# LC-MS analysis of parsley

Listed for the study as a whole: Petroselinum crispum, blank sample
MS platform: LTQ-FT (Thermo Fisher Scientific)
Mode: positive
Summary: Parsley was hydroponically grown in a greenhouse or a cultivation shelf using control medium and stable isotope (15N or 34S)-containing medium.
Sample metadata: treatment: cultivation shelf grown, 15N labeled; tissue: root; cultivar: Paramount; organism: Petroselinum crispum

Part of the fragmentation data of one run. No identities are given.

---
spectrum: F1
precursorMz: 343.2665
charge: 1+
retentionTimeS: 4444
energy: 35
mz: [307.318, 324.346, 325.276]
intensity: [3, 8, 100]

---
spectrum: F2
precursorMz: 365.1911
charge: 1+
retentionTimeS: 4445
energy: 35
mz: [122.881, 243.211, 275.146, 321.331, 347.239]
intensity: [100, 35, 23, 5, 10]

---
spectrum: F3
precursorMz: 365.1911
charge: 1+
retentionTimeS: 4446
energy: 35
mz: [122.888, 123.975, 243.111, 244.126, 275.233, 276.196, 321.220, 347.180, 348.295]
intensity: [100, 17, 18, 28, 10, 19, 5, 14, 8]

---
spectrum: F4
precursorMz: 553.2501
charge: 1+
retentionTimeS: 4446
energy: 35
mz: [404.401, 405.255, 423.266, 477.253, 535.206]
intensity: [10, 100, 12, 10, 6]

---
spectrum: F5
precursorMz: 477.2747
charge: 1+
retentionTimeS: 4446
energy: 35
mz: [335.279, 459.214]
intensity: [100, 16]

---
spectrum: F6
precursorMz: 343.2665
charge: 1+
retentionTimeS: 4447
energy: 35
mz: [307.283, 325.304]
intensity: [3, 100]

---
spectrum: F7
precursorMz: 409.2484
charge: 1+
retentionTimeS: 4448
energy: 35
mz: [289.220, 321.281, 333.298, 347.268, 349.279, 365.296, 373.328, 377.358, 390.659, 391.386]
intensity: [3, 100, 25, 15, 5, 18, 4, 11, 25, 92]

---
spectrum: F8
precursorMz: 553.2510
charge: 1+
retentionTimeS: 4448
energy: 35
mz: [373.320, 404.430, 405.335, 423.062, 477.352, 535.329]
intensity: [4, 12, 100, 12, 11, 6]

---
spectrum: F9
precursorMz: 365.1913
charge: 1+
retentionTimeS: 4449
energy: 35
mz: [122.861, 123.905, 243.193, 244.249, 275.180, 276.186, 321.256, 322.202, 333.280, 347.281, 348.345]
intensity: [100, 19, 9, 29, 9, 23, 8, 4, 4, 13, 14]

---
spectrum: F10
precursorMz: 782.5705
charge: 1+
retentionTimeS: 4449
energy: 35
mz: [357.221, 371.376, 506.195, 530.085, 543.436, 563.973, 598.585, 602.713, 634.471, 652.723, 660.965, 662.132, 664.829, 666.465, 695.685, 706.757, 710.505, 713.001, 714.026, 738.388, 741.129, 743.919, 764.141]
intensity: [39, 46, 38, 53, 57, 65, 38, 31, 72, 65, 38, 76, 40, 72, 31, 40, 42, 35, 27, 72, 88, 95, 100]

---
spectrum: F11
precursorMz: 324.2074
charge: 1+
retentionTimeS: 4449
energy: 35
mz: [212.072, 268.185]
intensity: [3, 100]

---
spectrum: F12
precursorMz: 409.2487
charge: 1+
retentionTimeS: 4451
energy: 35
mz: [293.304, 321.196, 331.215, 333.344, 347.391, 349.376, 365.256, 373.312, 377.379, 391.307]
intensity: [3, 83, 3, 20, 15, 4, 11, 5, 16, 100]

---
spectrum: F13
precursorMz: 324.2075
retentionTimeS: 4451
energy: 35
mz: [212.126, 268.164]
intensity: [4, 100]

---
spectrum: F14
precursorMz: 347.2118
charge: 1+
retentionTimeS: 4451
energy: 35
mz: [148.984, 175.098, 177.062, 181.116, 193.048, 195.109, 221.173, 247.193, 273.209, 285.208, 287.284, 298.372, 301.144, 303.376, 329.286]
intensity: [4, 5, 3, 5, 20, 5, 3, 3, 6, 29, 4, 7, 100, 8, 79]

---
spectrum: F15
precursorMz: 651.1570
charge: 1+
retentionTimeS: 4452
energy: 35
mz: [271.148, 433.151, 475.099, 519.189, 565.242, 633.006]
intensity: [100, 7, 7, 73, 6, 7]

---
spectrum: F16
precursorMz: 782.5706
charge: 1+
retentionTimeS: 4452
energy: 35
mz: [253.146, 391.451, 418.383, 451.343, 455.473, 464.396, 542.138, 543.623, 602.775, 622.472, 624.715, 635.334, 659.402, 701.058, 707.749, 716.308, 719.165, 746.643]
intensity: [43, 27, 28, 43, 30, 24, 30, 51, 79, 100, 27, 37, 40, 97, 34, 70, 50, 27]

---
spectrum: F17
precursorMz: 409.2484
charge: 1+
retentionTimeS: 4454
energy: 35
mz: [293.225, 311.324, 321.261, 347.263, 365.323, 373.315, 377.274, 391.386]
intensity: [5, 4, 93, 14, 16, 4, 10, 100]

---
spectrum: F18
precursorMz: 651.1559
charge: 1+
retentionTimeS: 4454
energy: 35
mz: [271.086, 433.218, 475.226, 519.249, 565.126, 633.177]
intensity: [100, 4, 4, 71, 6, 4]

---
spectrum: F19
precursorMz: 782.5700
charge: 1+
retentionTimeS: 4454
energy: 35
mz: [412.327, 503.571, 544.358, 548.928, 599.588, 609.966, 619.386, 624.847, 638.704, 644.605, 647.287, 659.371, 673.528, 685.619, 744.324, 746.696, 754.845, 764.257]
intensity: [10, 14, 12, 10, 21, 7, 19, 11, 9, 9, 12, 13, 8, 14, 27, 18, 15, 100]

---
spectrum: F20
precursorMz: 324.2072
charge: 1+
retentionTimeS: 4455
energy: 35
mz: [212.171, 268.182]
intensity: [3, 100]

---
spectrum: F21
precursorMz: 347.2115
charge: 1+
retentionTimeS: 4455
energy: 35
mz: [148.952, 175.052, 176.998, 181.010, 193.110, 195.135, 221.151, 247.215, 273.251, 285.195, 301.288, 303.279, 305.299, 329.279]
intensity: [5, 5, 3, 6, 23, 7, 4, 4, 6, 30, 100, 14, 4, 91]

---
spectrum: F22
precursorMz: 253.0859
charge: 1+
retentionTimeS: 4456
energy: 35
mz: [129.015, 151.010, 179.017, 185.037, 197.071, 225.154, 235.172, 238.119]
intensity: [14, 100, 3, 4, 6, 11, 6, 18]

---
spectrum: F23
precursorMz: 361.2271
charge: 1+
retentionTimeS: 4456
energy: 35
mz: [149.051, 191.099, 195.145, 206.990, 273.287, 283.310, 301.201, 325.325, 343.188]
intensity: [5, 4, 6, 12, 14, 4, 43, 8, 100]

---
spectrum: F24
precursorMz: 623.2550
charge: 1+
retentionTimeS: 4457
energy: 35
mz: [487.220, 529.335, 547.278, 562.758, 563.385, 573.295, 604.527, 605.411]
intensity: [6, 4, 100, 5, 36, 5, 4, 25]

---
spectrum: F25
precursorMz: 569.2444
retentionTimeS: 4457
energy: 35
mz: [259.063, 277.057, 291.231, 293.330, 299.133, 311.117, 317.266, 319.313, 335.164, 389.199, 405.141, 420.812, 421.461, 422.762, 447.338, 465.337, 475.002, 492.585, 493.347, 494.440, 495.335, 504.957, 530.453, 531.369, 550.222, 551.383, 559.467, 560.341]
intensity: [16, 7, 11, 4, 4, 5, 5, 11, 7, 50, 4, 7, 19, 4, 4, 16, 5, 17, 65, 6, 4, 4, 7, 13, 15, 100, 6, 10]

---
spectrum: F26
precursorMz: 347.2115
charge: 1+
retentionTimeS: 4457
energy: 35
mz: [148.973, 175.058, 177.007, 181.098, 192.987, 195.118, 207.102, 221.035, 247.097, 273.230, 283.248, 285.262, 287.251, 301.098, 303.321, 329.232, 330.166]
intensity: [4, 5, 3, 5, 25, 9, 6, 5, 4, 7, 5, 25, 9, 100, 12, 95, 4]

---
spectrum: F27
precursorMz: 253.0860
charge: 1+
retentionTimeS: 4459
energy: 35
mz: [128.965, 150.928, 152.008, 179.078, 197.156, 225.149, 235.038, 238.060]
intensity: [10, 100, 3, 4, 7, 14, 7, 23]

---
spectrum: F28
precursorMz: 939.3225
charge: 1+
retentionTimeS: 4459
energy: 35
mz: [422.399, 452.134, 481.837, 521.515, 552.280, 554.626, 755.535, 772.443, 809.908, 838.784, 870.477, 895.602, 902.704, 906.515, 920.053, 921.700]
intensity: [22, 27, 37, 28, 28, 54, 67, 24, 25, 79, 100, 43, 63, 19, 58, 60]

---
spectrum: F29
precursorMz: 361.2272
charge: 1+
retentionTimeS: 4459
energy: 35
mz: [149.048, 195.110, 207.051, 273.177, 283.207, 301.197, 325.245, 343.190]
intensity: [6, 6, 13, 14, 4, 40, 8, 100]

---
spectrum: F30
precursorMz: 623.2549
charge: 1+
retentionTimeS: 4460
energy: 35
mz: [487.302, 519.355, 529.365, 547.215, 563.256, 573.385, 605.412]
intensity: [7, 5, 5, 100, 45, 3, 22]
